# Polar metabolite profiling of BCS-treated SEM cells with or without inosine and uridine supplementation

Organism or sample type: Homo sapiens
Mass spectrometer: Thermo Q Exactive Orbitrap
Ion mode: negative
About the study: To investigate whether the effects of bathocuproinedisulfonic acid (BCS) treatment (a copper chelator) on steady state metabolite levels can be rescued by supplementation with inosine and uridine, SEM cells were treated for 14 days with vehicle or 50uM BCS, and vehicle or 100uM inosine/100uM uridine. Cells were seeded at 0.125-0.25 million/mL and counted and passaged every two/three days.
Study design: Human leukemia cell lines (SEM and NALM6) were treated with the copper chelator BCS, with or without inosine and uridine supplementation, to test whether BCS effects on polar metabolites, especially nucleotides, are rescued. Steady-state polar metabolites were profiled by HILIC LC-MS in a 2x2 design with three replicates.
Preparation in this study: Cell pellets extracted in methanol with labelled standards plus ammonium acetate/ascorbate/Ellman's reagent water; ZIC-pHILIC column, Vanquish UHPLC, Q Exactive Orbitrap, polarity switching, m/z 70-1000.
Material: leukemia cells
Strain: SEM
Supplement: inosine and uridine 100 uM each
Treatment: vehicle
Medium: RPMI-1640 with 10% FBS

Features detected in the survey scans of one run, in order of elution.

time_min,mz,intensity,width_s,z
7.39,332.031,1.5e5,13,-
7.39,290.057,1.2e5,6,-
7.39,315.017,1.1e5,9,-
7.41,229.987,1.3e6,5,-
7.41,380.052,6.9e5,25,-
7.41,260.993,6.1e5,5,-
7.41,273.976,3.0e5,6,-
7.41,275.979,2.6e5,7,-
7.41,318.035,2.5e5,14,-
7.41,421.043,2.4e5,22,-
7.41,304.067,1.7e5,23,-
7.41,625.950,1.3e5,9,-
7.41,421.079,1.1e5,12,-
7.41,390.073,8.9e4,8,-
7.43,171.008,1.0e6,16,-
7.43,144.968,8.0e5,5,-
7.43,318.096,7.6e5,13,-
7.43,256.096,3.1e5,15,-
7.43,144.995,2.4e5,13,-
7.43,290.041,1.7e5,19,-
7.45,439.148,5.1e5,15,1
7.45,308.099,3.9e5,13,-
7.45,305.015,3.2e5,18,-
7.45,197.023,2.7e5,14,-
7.45,134.867,2.4e5,8,-
7.45,250.029,2.1e5,23,-
7.45,395.083,1.7e5,15,-
7.45,267.072,1.5e5,8,-
7.45,145.201,1.2e5,10,-
7.47,379.032,8.4e5,21,-
7.47,402.117,3.8e5,14,-
7.47,361.022,2.9e5,13,-
7.47,378.036,2.7e5,17,-
7.47,397.043,2.6e5,20,-
7.47,136.864,2.6e5,23,-
7.47,419.065,2.0e5,34,-
7.47,72.017,1.4e5,13,-
7.49,130.052,1.1e6,24,-
7.49,145.005,7.6e5,20,-
7.49,202.974,3.3e5,15,-
7.49,363.074,1.5e5,28,-
7.49,207.015,1.1e5,8,-
7.51,281.051,9.8e5,35,-
7.51,145.025,7.8e5,24,-
7.51,145.002,7.0e5,18,-
7.51,344.031,5.7e5,22,-
7.51,158.995,4.6e5,23,-
7.51,408.046,2.7e5,21,-
7.51,420.127,2.2e5,12,-
7.51,299.022,2.2e5,17,-
7.51,437.074,2.2e5,17,-
7.51,311.051,2.0e5,6,-
7.51,279.060,1.6e5,5,-
7.51,162.014,1.5e5,13,-
7.51,220.984,1.3e5,16,-
7.53,664.119,5.8e5,16,-
7.53,214.013,2.3e5,14,-
7.53,432.127,2.1e5,12,-
7.53,374.053,1.5e5,18,-
7.55,144.970,1.1e6,7,-
7.55,409.043,8.8e5,21,-
7.55,145.027,8.0e5,14,-
7.55,294.069,7.6e5,18,-
7.55,145.033,5.6e5,16,-
7.55,395.064,3.9e5,18,-
7.57,329.032,5.7e5,23,-
7.57,144.997,5.3e5,14,-
7.57,348.046,1.8e5,16,-
7.58,222.992,2.5e5,28,-
7.58,448.122,2.2e5,16,-
7.58,515.088,2.2e5,24,-
7.58,234.062,2.1e5,15,-
7.58,243.083,1.8e5,13,-
7.58,144.990,1.7e5,14,-
7.60,319.031,6.1e5,16,-
7.60,275.041,5.0e5,25,-
7.60,231.062,4.1e5,13,-
7.62,175.016,1.7e6,18,-
7.62,118.052,1.1e6,15,-
7.62,247.046,8.4e5,28,-
7.62,391.088,8.0e5,16,-
7.62,293.051,4.0e5,25,-
7.62,187.026,4.0e5,15,-
7.62,291.072,3.5e5,26,-
7.62,209.990,2.9e5,23,-
7.62,199.026,1.9e5,15,-
7.62,346.031,1.4e5,7,-
7.64,210.983,1.7e6,18,-
7.64,308.067,1.4e6,17,-
7.64,215.033,8.7e5,23,-
7.64,132.869,8.4e5,47,-
7.64,83.014,8.3e5,31,-
7.64,92.928,8.3e5,11,-
7.64,401.057,6.0e5,14,-
7.64,392.036,5.5e5,24,1
7.64,215.057,5.2e5,21,-
7.64,160.993,4.5e5,15,-
7.64,233.067,4.4e5,28,-
7.64,155.036,4.1e5,21,-
7.64,371.047,3.9e5,10,-
